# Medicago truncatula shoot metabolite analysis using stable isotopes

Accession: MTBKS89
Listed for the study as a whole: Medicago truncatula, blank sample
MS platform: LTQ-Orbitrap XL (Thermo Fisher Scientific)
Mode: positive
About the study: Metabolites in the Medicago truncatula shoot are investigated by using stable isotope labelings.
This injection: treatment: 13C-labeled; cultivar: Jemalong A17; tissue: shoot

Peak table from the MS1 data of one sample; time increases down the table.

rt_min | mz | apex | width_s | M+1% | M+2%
5.65 | 964.539 | 1.3e5 | 7 | - | -
5.67 | 168.088 | 5.2e5 | 14 | - | -
5.67 | 196.878 | 5.2e5 | 4 | - | -
5.67 | 166.081 | 2.1e5 | 14 | - | -
5.67 | 167.084 | 1.7e5 | 14 | - | -
5.67 | 168.930 | 1.7e5 | 13 | - | -
5.67 | 936.553 | 1.3e5 | 15 | - | -
5.70 | 315.950 | 6.0e5 | 4 | - | -
5.70 | 199.050 | 3.7e5 | 7 | - | -
5.70 | 200.053 | 3.6e5 | 8 | - | -
5.70 | 399.912 | 3.3e5 | 4 | - | -
5.70 | 237.006 | 2.5e5 | 6 | - | -
5.70 | 216.015 | 1.8e5 | 6 | - | -
5.70 | 104.062 | 1.3e5 | 17 | - | -
5.72 | 196.183 | 6.6e5 | 5 | - | -
5.72 | 162.097 | 6.4e5 | 11 | - | -
5.72 | 198.190 | 6.0e5 | 4 | - | -
5.72 | 161.094 | 5.6e5 | 11 | - | -
5.72 | 191.167 | 5.4e5 | 4 | - | -
5.72 | 190.163 | 5.2e5 | 5 | - | -
5.72 | 202.069 | 5.2e5 | 5 | - | -
5.72 | 201.065 | 4.6e5 | 5 | - | -
5.72 | 195.180 | 4.2e5 | 5 | - | -
5.72 | 355.028 | 4.1e5 | 5 | - | -
5.72 | 192.170 | 3.8e5 | 4 | - | -
5.72 | 354.025 | 3.5e5 | 5 | - | -
5.72 | 160.090 | 2.9e5 | 12 | - | -
5.72 | 194.177 | 2.9e5 | 5 | - | -
5.72 | 145.145 | 2.5e5 | 4 | - | -
5.72 | 353.022 | 1.9e5 | 5 | - | -
5.72 | 159.087 | 1.4e5 | 11 | - | -
5.74 | 215.082 | 6.6e5 | 5 | - | -
5.74 | 348.220 | 5.0e5 | 5 | - | -
5.74 | 349.223 | 4.9e5 | 5 | - | -
5.74 | 577.352 | 4.5e5 | 5 | - | -
5.74 | 221.093 | 3.8e5 | 5 | - | -
5.74 | 317.072 | 3.7e5 | 5 | - | -
5.74 | 316.069 | 3.6e5 | 5 | - | -
5.74 | 203.121 | 3.6e5 | 5 | - | -
5.74 | 220.090 | 3.6e5 | 5 | - | -
5.74 | 202.118 | 3.2e5 | 5 | - | -
5.74 | 347.216 | 3.1e5 | 5 | - | -
5.74 | 121.088 | 2.6e5 | 5 | - | -
5.74 | 183.143 | 2.2e5 | 5 | - | -
5.74 | 350.226 | 2.2e5 | 5 | - | -
5.74 | 135.114 | 2.0e5 | 5 | - | -
5.74 | 120.084 | 1.9e5 | 7 | - | -
5.74 | 315.066 | 1.8e5 | 5 | - | -
5.74 | 346.213 | 1.8e5 | 5 | - | -
5.74 | 163.129 | 1.6e5 | 5 | - | -
5.74 | 164.113 | 1.5e5 | 5 | - | -
5.74 | 577.193 | 1.4e5 | 8 | - | -
5.74 | 311.052 | 1.2e5 | 5 | - | -
5.74 | 345.210 | 1.2e5 | 5 | - | -
5.77 | 180.141 | 3.7e5 | 5 | - | -
5.77 | 162.125 | 1.2e5 | 5 | - | -
5.79 | 106.069 | 6.2e5 | 17 | - | -
5.81 | 311.097 | 4.6e5 | 5 | - | -
5.81 | 172.020 | 4.4e5 | 5 | - | -
5.81 | 310.094 | 4.0e5 | 4 | - | -
5.81 | 177.028 | 3.1e5 | 7 | - | -
5.81 | 158.053 | 3.0e5 | 7 | - | -
5.81 | 157.050 | 1.7e5 | 8 | - | -
5.83 | 743.356 | 3.3e5 | 7 | 79 | -
5.83 | 273.136 | 2.4e5 | 4 | - | -
5.83 | 188.618 | 1.7e5 | 20 | - | -
5.83 | 800.707 | 1.5e5 | 14 | - | -
5.83 | 537.249 | 1.5e5 | 8 | - | -
5.83 | 577.210 | 1.2e5 | 14 | - | -
5.86 | 404.192 | 6.3e5 | 10 | - | -
5.86 | 539.255 | 5.0e5 | 8 | 100 | -
5.86 | 902.101 | 4.5e5 | 7 | 88 | 86
5.86 | 992.811 | 3.5e5 | 7 | 80 | -
5.86 | 948.962 | 3.4e5 | 7 | 137 | -
5.86 | 945.451 | 3.3e5 | 8 | 63 | -
5.86 | 947.959 | 3.2e5 | 7 | - | -
5.86 | 813.062 | 3.2e5 | 8 | - | -
5.86 | 812.895 | 3.0e5 | 7 | - | -
5.86 | 813.898 | 2.9e5 | 8 | 58 | -
5.86 | 768.708 | 2.9e5 | 6 | - | -
5.86 | 901.098 | 2.8e5 | 7 | 116 | -
5.86 | 265.114 | 2.6e5 | 10 | - | -
5.86 | 813.731 | 2.3e5 | 8 | 126 | -
5.86 | 991.808 | 2.2e5 | 7 | 147 | -
5.86 | 809.383 | 2.1e5 | 8 | 68 | -
5.86 | 945.784 | 1.9e5 | 7 | 172 | -
5.86 | 188.610 | 1.8e5 | 18 | - | -
5.86 | 1084.025 | 1.6e5 | 10 | 180 | -
5.86 | 742.854 | 1.6e5 | 6 | - | -
5.86 | 188.643 | 1.5e5 | 21 | - | -
5.86 | 188.647 | 1.4e5 | 19 | - | -
5.86 | 1082.186 | 1.4e5 | 6 | 241 | -
5.86 | 1218.588 | 1.4e5 | 7 | - | -
5.86 | 577.430 | 1.4e5 | 18 | - | -
5.86 | 883.436 | 1.3e5 | 6 | - | -
5.86 | 1127.874 | 1.3e5 | 6 | - | -
5.86 | 188.606 | 1.3e5 | 18 | - | -
5.86 | 188.650 | 1.3e5 | 18 | - | -
5.86 | 1040.174 | 1.2e5 | 7 | - | -
5.86 | 928.412 | 1.2e5 | 8 | - | -
